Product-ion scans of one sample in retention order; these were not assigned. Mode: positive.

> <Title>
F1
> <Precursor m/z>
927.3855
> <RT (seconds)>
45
| mz | norm. int. |
| --- | --- |
| 453.1596 | 10 |
| 513.1800 | 100 |
| 867.3670 | 42 |
| 927.3826 | 73 |

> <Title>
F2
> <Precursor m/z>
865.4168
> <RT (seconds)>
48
| mz | norm. int. |
| --- | --- |
| 437.1933 | 23 |
| 451.1554 | 5 |
| 451.2104 | 100 |
| 453.1702 | 13 |
| 865.4155 | 53 |

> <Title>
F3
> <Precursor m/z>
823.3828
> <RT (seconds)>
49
| mz | norm. int. |
| --- | --- |
| 409.1743 | 23 |
| 437.1944 | 100 |
| 823.3834 | 60 |

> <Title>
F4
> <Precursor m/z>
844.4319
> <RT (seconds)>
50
| mz | norm. int. |
| --- | --- |
| 119.0846 | 8 |
| 263.1264 | 9 |
| 279.1219 | 20 |
| 281.1407 | 5 |
| 395.1899 | 5 |
| 413.1969 | 63 |
| 415.2122 | 100 |
| 430.2236 | 27 |
| 432.2376 | 28 |
| 437.2017 | 5 |
| 438.1916 | 8 |
| 844.4307 | 40 |

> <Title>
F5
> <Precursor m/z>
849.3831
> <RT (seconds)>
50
| mz | norm. int. |
| --- | --- |
| 119.0846 | 7 |
| 120.0887 | 4 |
| 281.1399 | 3 |
| 415.2119 | 27 |
| 416.2155 | 54 |
| 417.2192 | 51 |
| 418.2203 | 26 |
| 432.2381 | 8 |
| 433.2418 | 16 |
| 434.2459 | 16 |
| 435.1748 | 100 |
| 435.2470 | 11 |
| 437.1942 | 93 |
| 453.1669 | 5 |
| 849.3911 | 87 |

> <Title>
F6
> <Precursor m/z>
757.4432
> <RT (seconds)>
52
| mz | norm. int. |
| --- | --- |
| 343.2247 | 12 |
| 437.1938 | 100 |
| 479.2476 | 3 |
| 757.4381 | 25 |

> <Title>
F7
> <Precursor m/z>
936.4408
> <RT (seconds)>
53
| mz | norm. int. |
| --- | --- |
| 119.0851 | 5 |
| 281.1393 | 7 |
| 415.2107 | 100 |
| 432.2410 | 26 |
| 437.1966 | 7 |
| 449.1503 | 41 |
| 459.1802 | 11 |
| 460.1795 | 10 |
| 505.2199 | 12 |
| 522.1751 | 7 |
| 522.2434 | 29 |
| 874.3917 | 11 |
| 936.4490 | 67 |

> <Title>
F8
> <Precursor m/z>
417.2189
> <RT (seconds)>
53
| mz | norm. int. |
| --- | --- |
| 107.0833 | 3 |
| 119.0850 | 62 |
| 120.0880 | 41 |
| 121.0915 | 10 |
| 133.0644 | 5 |
| 134.0671 | 4 |
| 135.0787 | 9 |
| 136.0837 | 7 |
| 137.0859 | 3 |
| 186.0974 | 2 |
| 282.1414 | 4 |
| 283.1427 | 5 |
| 288.0688 | 3 |
| 343.1323 | 7 |
| 344.1362 | 23 |
| 399.2044 | 3 |
| 400.1990 | 41 |
| 417.2198 | 100 |

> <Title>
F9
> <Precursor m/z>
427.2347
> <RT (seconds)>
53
| mz | norm. int. |
| --- | --- |
| 59.0617 | 20 |
| 89.0596 | 1 |
| 119.0851 | 2 |
| 133.0849 | 1 |
| 147.0832 | 1 |
| 283.1771 | 1 |
| 344.9771 | 1 |
| 365.2092 | 1 |
| 367.2485 | 1 |
| 383.1797 | 1 |
| 392.2845 | 1 |
| 409.2551 | 2 |
| 410.3199 | 4 |
| 410.3417 | 1 |
| 427.2363 | 100 |

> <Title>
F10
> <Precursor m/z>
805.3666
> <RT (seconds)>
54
| mz | norm. int. |
| --- | --- |
| 391.1854 | 15 |
| 437.1951 | 100 |
| 805.3786 | 44 |

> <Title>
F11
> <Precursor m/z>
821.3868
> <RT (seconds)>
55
| mz | norm. int. |
| --- | --- |
| 407.1839 | 76 |
| 437.1951 | 100 |
| 453.1703 | 8 |
| 821.3923 | 52 |

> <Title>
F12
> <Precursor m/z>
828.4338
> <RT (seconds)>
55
| mz | norm. int. |
| --- | --- |
| 119.0849 | 12 |
| 263.1271 | 11 |
| 397.1990 | 97 |
| 414.2287 | 100 |
| 415.2129 | 35 |
| 432.2406 | 24 |
| 437.1952 | 6 |
| 438.1974 | 6 |
| 828.4401 | 42 |

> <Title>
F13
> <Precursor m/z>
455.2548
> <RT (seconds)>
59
| mz | norm. int. |
| --- | --- |
| 59.0620 | 25 |
| 395.1650 | 1 |
| 455.2555 | 100 |

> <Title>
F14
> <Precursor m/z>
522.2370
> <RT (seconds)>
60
| mz | norm. int. |
| --- | --- |
| 260.9918 | 4 |
| 337.0244 | 8 |
| 393.0876 | 35 |
| 449.1505 | 100 |
| 505.2198 | 22 |
| 522.2418 | 36 |

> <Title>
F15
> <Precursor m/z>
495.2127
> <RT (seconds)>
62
| mz | norm. int. |
| --- | --- |
| 104.1083 | 1 |
| 125.0007 | 1 |
| 184.0727 | 28 |
| 185.0751 | 8 |
| 435.1689 | 3 |
| 437.1919 | 1 |
| 437.2094 | 1 |
| 477.3180 | 5 |
| 495.2163 | 100 |

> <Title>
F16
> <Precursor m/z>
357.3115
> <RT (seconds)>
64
| mz | norm. int. |
| --- | --- |
| 59.0624 | 100 |
| 88.1124 | 3 |
| 98.9717 | 3 |
| 100.1146 | 6 |
| 227.0464 | 8 |
| 228.0487 | 10 |
| 256.9673 | 18 |
| 283.1127 | 4 |
| 284.1139 | 16 |
| 299.1747 | 3 |
| 340.1755 | 26 |
| 341.0959 | 8 |
| 357.3131 | 97 |

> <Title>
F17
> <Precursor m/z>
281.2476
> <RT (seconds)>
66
| mz | norm. int. |
| --- | --- |
| 57.0719 | 4 |
| 69.0713 | 4 |
| 81.0716 | 4 |
| 83.0861 | 4 |
| 95.0877 | 6 |
| 122.0279 | 4 |
| 123.0318 | 5 |
| 135.0804 | 4 |
| 149.0224 | 51 |
| 150.0267 | 77 |
| 151.0266 | 100 |
| 205.0875 | 6 |
| 206.0876 | 7 |
| 207.0914 | 16 |
| 245.2256 | 6 |
| 253.2567 | 5 |
| 263.2379 | 10 |
| 281.2465 | 29 |

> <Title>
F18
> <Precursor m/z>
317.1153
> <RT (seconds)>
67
| mz | norm. int. |
| --- | --- |
| 57.0730 | 3 |
| 71.0891 | 4 |
| 142.1268 | 3 |
| 245.2279 | 4 |
| 246.2310 | 10 |
| 254.2547 | 5 |
| 256.9654 | 14 |
| 264.2386 | 13 |
| 281.2469 | 9 |
| 282.2520 | 100 |
| 300.2628 | 53 |
| 317.1174 | 40 |

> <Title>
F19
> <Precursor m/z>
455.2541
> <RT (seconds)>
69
| mz | norm. int. |
| --- | --- |
| 59.0618 | 35 |
| 119.0833 | 1 |
| 156.1486 | 2 |
| 177.1281 | 1 |
| 239.1555 | 2 |
| 437.2702 | 2 |
| 437.2982 | 2 |
| 455.2577 | 100 |

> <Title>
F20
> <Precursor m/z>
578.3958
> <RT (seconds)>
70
| mz | norm. int. |
| --- | --- |
| 184.0720 | 37 |
| 502.3283 | 4 |
| 520.3398 | 100 |
| 566.3212 | 4 |
| 578.3964 | 18 |

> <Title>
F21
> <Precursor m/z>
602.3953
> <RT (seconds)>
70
| mz | norm. int. |
| --- | --- |
| 184.0724 | 30 |
| 526.3294 | 4 |
| 544.3415 | 100 |
| 602.3967 | 18 |

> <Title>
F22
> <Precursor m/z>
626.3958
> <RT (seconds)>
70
| mz | norm. int. |
| --- | --- |
| 184.0719 | 17 |
| 550.3307 | 7 |
| 568.3409 | 100 |
| 626.3953 | 15 |

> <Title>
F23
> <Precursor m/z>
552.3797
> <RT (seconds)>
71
| mz | norm. int. |
| --- | --- |
| 184.0738 | 12 |
| 476.3123 | 5 |
| 494.3259 | 100 |

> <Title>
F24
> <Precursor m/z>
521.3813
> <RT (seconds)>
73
| mz | norm. int. |
| --- | --- |
| 86.0968 | 4 |
| 104.1071 | 13 |
| 105.1102 | 4 |
| 124.9990 | 7 |
| 184.0722 | 100 |
| 185.0752 | 47 |
| 338.2770 | 4 |
| 503.3335 | 44 |
| 519.6843 | 5 |

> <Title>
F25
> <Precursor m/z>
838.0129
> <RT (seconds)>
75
| mz | norm. int. |
| --- | --- |
| 483.2496 | 8 |
| 507.2507 | 15 |
| 531.2522 | 11 |
| 542.3221 | 35 |
| 543.3355 | 6 |
| 544.3369 | 7 |
| 566.3170 | 100 |
| 567.3270 | 5 |
| 568.3348 | 8 |
| 590.3232 | 45 |
| 591.3270 | 6 |

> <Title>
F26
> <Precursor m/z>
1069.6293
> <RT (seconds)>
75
| mz | norm. int. |
| --- | --- |
| 184.0735 | 3 |
| 544.3426 | 100 |
| 568.3439 | 23 |
| 1069.6377 | 82 |

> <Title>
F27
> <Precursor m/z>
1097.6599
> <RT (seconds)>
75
| mz | norm. int. |
| --- | --- |
| 483.2473 | 2 |
| 520.3259 | 2 |
| 520.3476 | 7 |
| 542.3228 | 18 |
| 544.3398 | 12 |
| 545.3555 | 2 |
| 566.3234 | 21 |
| 567.3072 | 2 |
| 567.3289 | 2 |
| 568.3375 | 7 |
| 569.3431 | 2 |
| 590.3185 | 10 |
| 1039.6719 | 59 |
| 1061.6597 | 10 |
| 1085.6591 | 44 |
| 1086.6544 | 5 |
| 1086.7051 | 2 |
| 1097.6488 | 100 |

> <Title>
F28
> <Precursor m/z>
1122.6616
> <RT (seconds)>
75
| mz | norm. int. |
| --- | --- |
| 544.3387 | 7 |
| 566.3323 | 5 |
| 567.3300 | 3 |
| 568.3389 | 7 |
| 590.3217 | 6 |
| 1063.6903 | 4 |
| 1064.6804 | 100 |
| 1087.6647 | 5 |
| 1109.6589 | 4 |
| 1109.6919 | 5 |
| 1110.6586 | 3 |
| 1111.6754 | 16 |
| 1122.6628 | 46 |

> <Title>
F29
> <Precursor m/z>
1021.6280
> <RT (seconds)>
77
| mz | norm. int. |
| --- | --- |
| 520.3409 | 100 |
| 544.3405 | 16 |
| 1021.6312 | 63 |

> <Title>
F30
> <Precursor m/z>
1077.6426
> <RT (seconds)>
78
| mz | norm. int. |
| --- | --- |
| 499.2283 | 2 |
| 520.3398 | 6 |
| 521.3511 | 2 |
| 542.3237 | 9 |
| 543.3295 | 1 |
| 544.3423 | 9 |
| 545.3498 | 3 |
| 558.2968 | 14 |
| 566.3235 | 9 |
| 568.3416 | 3 |
| 590.3235 | 3 |
| 1039.6780 | 3 |
| 1043.6185 | 2 |
| 1063.6733 | 12 |
| 1064.6534 | 1 |
| 1064.7023 | 2 |
| 1067.6162 | 7 |
| 1077.6361 | 100 |

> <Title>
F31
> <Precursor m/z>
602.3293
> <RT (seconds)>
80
| mz | norm. int. |
| --- | --- |
| 184.0729 | 11 |
| 526.3313 | 6 |
| 544.3418 | 100 |

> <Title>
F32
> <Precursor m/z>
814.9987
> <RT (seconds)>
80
| mz | norm. int. |
| --- | --- |
| 104.1073 | 4 |
| 184.0735 | 8 |
| 483.2486 | 12 |
| 484.2575 | 4 |
| 507.2505 | 13 |
| 520.3411 | 41 |
| 521.3456 | 6 |
| 542.3213 | 93 |
| 543.3246 | 15 |
| 544.3412 | 58 |
| 545.3438 | 9 |
| 566.3227 | 100 |
| 567.3266 | 14 |
| 568.3395 | 11 |
| 590.3260 | 17 |
| 814.9890 | 52 |

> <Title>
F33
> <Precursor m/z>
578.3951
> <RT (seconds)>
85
| mz | norm. int. |
| --- | --- |
| 184.0723 | 11 |
| 502.3315 | 8 |
| 520.3416 | 100 |
| 578.3951 | 14 |

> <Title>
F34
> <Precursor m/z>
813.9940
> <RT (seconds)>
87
| mz | norm. int. |
| --- | --- |
| 104.1059 | 4 |
| 400.3437 | 15 |
| 483.2463 | 19 |
| 484.2473 | 3 |
| 507.2424 | 11 |
| 507.2691 | 3 |
| 509.2628 | 5 |
| 518.3261 | 13 |
| 520.3297 | 3 |
| 542.3242 | 99 |
| 543.3207 | 10 |
| 544.3409 | 10 |
| 566.3248 | 53 |
| 568.3306 | 11 |
| 568.3518 | 3 |
| 813.9829 | 100 |

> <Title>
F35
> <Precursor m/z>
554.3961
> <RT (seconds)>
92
| mz | norm. int. |
| --- | --- |
| 184.0730 | 18 |
| 478.3312 | 9 |
| 496.3407 | 100 |
| 554.3947 | 15 |

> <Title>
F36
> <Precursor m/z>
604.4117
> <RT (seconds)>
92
| mz | norm. int. |
| --- | --- |
| 184.0727 | 13 |
| 528.3450 | 5 |
| 546.3563 | 100 |
| 604.4089 | 18 |

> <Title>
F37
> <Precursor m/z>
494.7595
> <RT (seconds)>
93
| mz | norm. int. |
| --- | --- |
| 104.1121 | 13 |
| 125.0014 | 3 |
| 184.0737 | 100 |
| 311.2596 | 22 |
| 476.3023 | 55 |
| 476.3339 | 14 |
| 477.3016 | 27 |

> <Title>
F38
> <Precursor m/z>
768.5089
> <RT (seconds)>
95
| mz | norm. int. |
| --- | --- |
| 104.1085 | 7 |
| 184.0736 | 16 |
| 437.2105 | 4 |
| 459.2395 | 9 |
| 459.2622 | 7 |
| 478.3272 | 5 |
| 485.2556 | 4 |
| 496.3361 | 42 |
| 497.3462 | 28 |
| 518.3212 | 100 |
| 519.3297 | 38 |
| 520.3368 | 7 |
| 522.3560 | 14 |
| 522.3774 | 8 |
| 523.3607 | 17 |
| 544.3431 | 19 |
| 545.3428 | 6 |
| 768.5046 | 84 |

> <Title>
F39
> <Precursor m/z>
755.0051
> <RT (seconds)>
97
| mz | norm. int. |
| --- | --- |
| 184.0720 | 5 |
| 459.2485 | 16 |
| 478.3323 | 5 |
| 496.3413 | 75 |
| 497.3440 | 4 |
| 518.3230 | 100 |
| 519.3293 | 5 |

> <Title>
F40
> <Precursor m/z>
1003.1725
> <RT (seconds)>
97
| mz | norm. int. |
| --- | --- |
| 496.3380 | 15 |
| 497.3441 | 6 |
| 518.3210 | 9 |
| 519.3253 | 3 |
| 991.6763 | 52 |
| 992.6779 | 52 |
| 993.6816 | 5 |
| 1003.1617 | 100 |

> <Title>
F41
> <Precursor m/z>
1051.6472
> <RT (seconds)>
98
| mz | norm. int. |
| --- | --- |
| 104.1077 | 4 |
| 459.2518 | 5 |
| 496.3361 | 9 |
| 518.3223 | 54 |
| 519.3226 | 12 |
| 544.3403 | 6 |
| 568.3422 | 11 |
| 970.5315 | 4 |
| 992.6339 | 4 |
| 992.6837 | 20 |
| 993.6742 | 100 |
| 1013.6542 | 30 |
| 1013.7020 | 4 |
| 1014.6370 | 3 |
| 1014.6832 | 8 |
| 1021.6503 | 17 |
| 1029.6527 | 4 |
| 1039.6754 | 36 |

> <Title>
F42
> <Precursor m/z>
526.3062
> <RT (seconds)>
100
| mz | norm. int. |
| --- | --- |
| 104.1068 | 18 |
| 184.0739 | 20 |
| 185.0740 | 12 |
| 186.0766 | 24 |
| 187.0793 | 11 |
| 203.0050 | 11 |
| 262.0819 | 9 |
| 385.2736 | 100 |
| 459.2486 | 11 |
| 465.2208 | 6 |
| 475.2178 | 12 |
| 483.2357 | 20 |
| 483.2583 | 16 |
| 508.2786 | 26 |
| 508.3501 | 8 |
| 509.4072 | 14 |
| 518.3260 | 60 |
| 524.6271 | 7 |

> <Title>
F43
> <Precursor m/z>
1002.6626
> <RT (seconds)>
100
| mz | norm. int. |
| --- | --- |
| 496.3391 | 23 |
| 518.3220 | 13 |
| 991.6762 | 100 |
| 992.6799 | 14 |
| 1002.6633 | 98 |

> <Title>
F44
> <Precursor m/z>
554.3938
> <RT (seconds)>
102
| mz | norm. int. |
| --- | --- |
| 104.1070 | 3 |
| 184.0730 | 12 |
| 478.3293 | 9 |
| 496.3397 | 100 |
| 554.3938 | 14 |

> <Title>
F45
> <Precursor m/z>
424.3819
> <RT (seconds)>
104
| mz | norm. int. |
| --- | --- |
| 89.0593 | 13 |
| 133.0848 | 23 |
| 177.1114 | 7 |
| 195.1212 | 3 |
| 239.1485 | 100 |
| 407.3375 | 52 |

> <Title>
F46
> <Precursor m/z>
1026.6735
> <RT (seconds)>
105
| mz | norm. int. |
| --- | --- |
| 104.1061 | 1 |
| 459.2446 | 2 |
| 485.2663 | 3 |
| 492.3392 | 5 |
| 493.3492 | 6 |
| 494.3496 | 3 |
| 496.3406 | 2 |
| 518.3253 | 15 |
| 522.3583 | 13 |
| 523.3601 | 12 |
| 524.3522 | 2 |
| 524.3740 | 4 |
| 544.3396 | 21 |
| 545.3315 | 4 |
| 546.3500 | 2 |
| 1013.6532 | 15 |
| 1013.6966 | 3 |
| 1026.6667 | 100 |

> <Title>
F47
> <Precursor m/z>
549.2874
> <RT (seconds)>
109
| mz | norm. int. |
| --- | --- |
| 59.0623 | 10 |
| 184.0729 | 86 |
| 185.0754 | 21 |
| 504.3421 | 5 |
| 531.3624 | 11 |
| 549.2834 | 100 |

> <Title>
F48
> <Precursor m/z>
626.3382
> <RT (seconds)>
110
| mz | norm. int. |
| --- | --- |
| 104.1054 | 3 |
| 463.2190 | 26 |
| 485.2627 | 42 |
| 544.3386 | 100 |
| 566.3183 | 13 |
| 568.3419 | 8 |
| 626.3393 | 96 |

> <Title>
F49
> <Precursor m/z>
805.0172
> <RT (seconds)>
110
| mz | norm. int. |
| --- | --- |
| 485.2648 | 17 |
| 544.3381 | 100 |
| 545.3414 | 6 |
| 805.0128 | 29 |

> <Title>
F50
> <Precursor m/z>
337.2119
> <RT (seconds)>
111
| mz | norm. int. |
| --- | --- |
| 59.0624 | 100 |
| 89.0594 | 9 |
| 90.0604 | 4 |
| 134.0900 | 3 |
| 151.0960 | 35 |
| 152.0990 | 16 |
| 279.0996 | 6 |
| 319.2017 | 7 |
| 320.2849 | 18 |
| 337.2137 | 45 |

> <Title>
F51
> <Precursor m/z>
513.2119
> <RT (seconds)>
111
| mz | norm. int. |
| --- | --- |
| 250.9828 | 5 |
| 457.1534 | 100 |
| 513.2148 | 50 |

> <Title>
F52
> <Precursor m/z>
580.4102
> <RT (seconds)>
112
| mz | norm. int. |
| --- | --- |
| 184.0734 | 11 |
| 504.3472 | 7 |
| 522.3575 | 100 |
| 580.4100 | 16 |

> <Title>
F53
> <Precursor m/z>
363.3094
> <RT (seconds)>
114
| mz | norm. int. |
| --- | --- |
| 89.0603 | 12 |
| 133.0883 | 10 |
| 151.1000 | 6 |
| 153.0728 | 8 |
| 195.1224 | 40 |
| 251.0479 | 20 |
| 251.0624 | 6 |
| 281.1769 | 36 |
| 303.2163 | 100 |
| 304.2153 | 7 |
| 304.2362 | 9 |
| 310.2521 | 7 |
| 322.1999 | 8 |
| 328.2566 | 10 |
| 346.0188 | 8 |
| 346.2000 | 6 |
| 346.2522 | 6 |
| 346.2714 | 7 |

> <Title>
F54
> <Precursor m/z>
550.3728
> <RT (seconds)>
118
| mz | norm. int. |
| --- | --- |
| 59.0622 | 5 |
| 104.1071 | 2 |
| 105.1104 | 1 |
| 119.0846 | 3 |
| 184.0730 | 8 |
| 185.0749 | 3 |
| 186.0781 | 3 |
| 228.9995 | 1 |
| 237.1625 | 1 |
| 272.2569 | 2 |
| 297.1405 | 1 |
| 309.1343 | 1 |
| 435.1662 | 5 |
| 436.1754 | 1 |
| 491.2363 | 4 |
| 532.3710 | 7 |
| 533.2864 | 12 |
| 550.3770 | 100 |

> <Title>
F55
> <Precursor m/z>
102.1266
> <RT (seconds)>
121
| mz | norm. int. |
| --- | --- |
| 60.0469 | 90 |
| 60.0829 | 32 |
| 102.1283 | 100 |

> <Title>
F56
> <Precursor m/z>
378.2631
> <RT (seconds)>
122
| mz | norm. int. |
| --- | --- |
| 55.0598 | 8 |
| 59.0621 | 5 |
| 83.0881 | 9 |
| 100.1117 | 100 |
| 147.0317 | 5 |
| 149.0271 | 10 |
| 224.0583 | 6 |
| 257.9674 | 8 |
| 259.1704 | 5 |
| 279.1061 | 5 |
| 279.1615 | 8 |
| 319.1964 | 53 |
| 343.2379 | 5 |
| 343.2746 | 9 |
| 343.2889 | 9 |
| 361.2285 | 5 |
| 361.3102 | 5 |
| 378.2621 | 100 |

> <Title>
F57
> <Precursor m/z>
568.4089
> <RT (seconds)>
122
| mz | norm. int. |
| --- | --- |
| 184.0733 | 12 |
| 492.3451 | 7 |
| 510.3578 | 100 |
| 568.4095 | 15 |

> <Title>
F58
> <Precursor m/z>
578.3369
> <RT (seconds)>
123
| mz | norm. int. |
| --- | --- |
| 88.1135 | 13 |
| 104.1045 | 2 |
| 119.0843 | 2 |
| 184.0724 | 6 |
| 279.1590 | 4 |
| 435.1618 | 6 |
| 449.1501 | 3 |
| 518.3132 | 3 |
| 519.3038 | 7 |
| 520.3239 | 7 |
| 520.3489 | 17 |
| 529.3219 | 2 |
| 533.2648 | 2 |
| 533.2895 | 2 |
| 533.3164 | 2 |
| 548.2931 | 3 |
| 561.2573 | 5 |
| 578.3320 | 100 |

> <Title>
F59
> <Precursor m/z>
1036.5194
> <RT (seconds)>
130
| mz | norm. int. |
| --- | --- |
| 119.0844 | 3 |
| 397.2000 | 6 |
| 411.1815 | 4 |
| 531.2755 | 100 |
| 547.2709 | 5 |
| 548.3015 | 56 |
| 1036.5153 | 44 |

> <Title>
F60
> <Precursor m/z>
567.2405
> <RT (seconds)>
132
| mz | norm. int. |
| --- | --- |
| 59.0627 | 13 |
| 59.0846 | 1 |
| 104.1091 | 1 |
| 146.9837 | 1 |
| 285.1340 | 1 |
| 289.1771 | 1 |
| 301.1442 | 1 |
| 384.2401 | 1 |
| 447.2941 | 1 |
| 507.2446 | 1 |
| 508.2321 | 1 |
| 508.2574 | 4 |
| 508.2878 | 1 |
| 509.3734 | 2 |
| 549.3557 | 1 |
| 565.4214 | 1 |
| 567.2394 | 100 |

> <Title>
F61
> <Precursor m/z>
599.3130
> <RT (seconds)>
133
| mz | norm. int. |
| --- | --- |
| 69.0469 | 5 |
| 111.0916 | 6 |
| 119.0847 | 10 |
| 219.1781 | 4 |
| 263.1280 | 6 |
| 343.2229 | 2 |
| 397.2035 | 4 |
| 397.2260 | 2 |
| 411.1823 | 6 |
| 470.2332 | 2 |
| 531.2765 | 40 |
| 539.3074 | 1 |
| 582.2496 | 2 |
| 599.3122 | 100 |

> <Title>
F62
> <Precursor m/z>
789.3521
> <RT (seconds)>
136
| mz | norm. int. |
| --- | --- |
| 184.0727 | 5 |
| 301.1384 | 17 |
| 455.1296 | 11 |
| 455.1524 | 4 |
| 487.2733 | 4 |
| 510.2271 | 3 |
| 511.1984 | 100 |
| 524.3713 | 4 |
| 546.3362 | 5 |
| 546.3611 | 11 |
| 547.3525 | 10 |
| 729.3731 | 5 |
| 729.4236 | 5 |
| 730.4305 | 5 |
| 731.4695 | 7 |
| 771.4330 | 3 |
| 771.5074 | 3 |

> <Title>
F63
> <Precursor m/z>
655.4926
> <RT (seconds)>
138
| mz | norm. int. |
| --- | --- |
| 125.1069 | 3 |
| 184.0764 | 5 |
| 279.2187 | 4 |
| 301.1419 | 21 |
| 301.2139 | 92 |
| 325.2156 | 3 |
| 377.2667 | 73 |
| 506.3516 | 4 |
| 524.3751 | 29 |
| 614.1818 | 7 |
| 637.3179 | 4 |
| 655.4935 | 100 |

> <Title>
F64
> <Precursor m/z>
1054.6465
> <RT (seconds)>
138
| mz | norm. int. |
| --- | --- |
| 524.3735 | 100 |
| 1054.6353 | 11 |

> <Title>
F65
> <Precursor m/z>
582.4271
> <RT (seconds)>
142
| mz | norm. int. |
| --- | --- |
| 184.0728 | 11 |
| 506.3624 | 10 |
| 524.3725 | 100 |
| 582.4269 | 14 |

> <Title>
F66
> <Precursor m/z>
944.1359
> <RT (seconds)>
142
| mz | norm. int. |
| --- | --- |
| 104.1079 | 6 |
| 487.2838 | 7 |
| 546.3549 | 36 |
| 547.3564 | 3 |
| 786.4769 | 2 |
| 801.4172 | 1 |
| 816.0211 | 19 |
| 816.5172 | 4 |
| 816.5519 | 2 |
| 840.5385 | 2 |
| 886.5350 | 1 |
| 901.4660 | 2 |
| 926.5305 | 1 |
| 944.1459 | 100 |

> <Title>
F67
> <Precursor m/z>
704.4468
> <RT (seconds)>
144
| mz | norm. int. |
| --- | --- |
| 184.0722 | 9 |
| 262.0816 | 3 |
| 541.2212 | 21 |
| 584.3182 | 3 |
| 644.3248 | 100 |
| 704.4471 | 67 |

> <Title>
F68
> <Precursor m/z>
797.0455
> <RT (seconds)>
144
| mz | norm. int. |
| --- | --- |
| 184.0719 | 4 |
| 487.2829 | 12 |
| 506.3608 | 4 |
| 524.3727 | 72 |
| 525.3740 | 3 |
| 546.3544 | 100 |
| 547.3600 | 3 |
| 797.0400 | 18 |

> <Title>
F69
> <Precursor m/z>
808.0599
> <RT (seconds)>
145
| mz | norm. int. |
| --- | --- |
| 487.2807 | 17 |
| 546.3540 | 100 |
| 547.3629 | 5 |

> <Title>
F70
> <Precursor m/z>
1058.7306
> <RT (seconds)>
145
| mz | norm. int. |
| --- | --- |
| 524.3725 | 21 |
| 546.3545 | 12 |
| 1047.7408 | 100 |
| 1048.7397 | 14 |
| 1058.7253 | 89 |

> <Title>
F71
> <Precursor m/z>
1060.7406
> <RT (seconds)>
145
| mz | norm. int. |
| --- | --- |
| 524.3751 | 6 |
| 525.3752 | 4 |
| 526.3821 | 2 |
| 527.3694 | 1 |
| 546.3612 | 4 |
| 547.3385 | 1 |
| 547.3602 | 1 |
| 1047.7285 | 7 |
| 1047.7876 | 1 |
| 1048.7367 | 18 |
| 1049.7467 | 23 |
| 1050.7433 | 16 |
| 1051.7106 | 1 |
| 1051.7452 | 5 |
| 1060.7286 | 100 |

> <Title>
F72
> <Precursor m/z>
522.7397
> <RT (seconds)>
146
| mz | norm. int. |
| --- | --- |
| 86.0960 | 4 |
| 104.1068 | 16 |
| 124.9969 | 7 |
| 184.0734 | 100 |
| 185.0760 | 3 |
| 341.3032 | 3 |
| 459.2232 | 16 |
| 460.2115 | 4 |
| 491.7949 | 14 |
| 492.3080 | 4 |
| 500.7990 | 5 |
| 501.3109 | 4 |
| 504.3449 | 27 |
| 506.3606 | 11 |

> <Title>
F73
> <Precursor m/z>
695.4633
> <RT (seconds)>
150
| mz | norm. int. |
| --- | --- |
| 104.1063 | 8 |
| 262.0826 | 3 |
| 554.3355 | 100 |
| 554.8348 | 8 |
| 562.3219 | 5 |
| 580.5394 | 22 |
| 605.1940 | 6 |
| 664.2676 | 4 |
| 695.4631 | 48 |

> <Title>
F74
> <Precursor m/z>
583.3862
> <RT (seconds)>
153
| mz | norm. int. |
| --- | --- |
| 219.1740 | 100 |
| 525.3774 | 10 |
| 583.3898 | 56 |

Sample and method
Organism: Mus musculus
Treatment: high-fat diet plus streptozotocin
Time: 24 weeks of age
Material: plasma
Strain: C57BL/6
Dataset: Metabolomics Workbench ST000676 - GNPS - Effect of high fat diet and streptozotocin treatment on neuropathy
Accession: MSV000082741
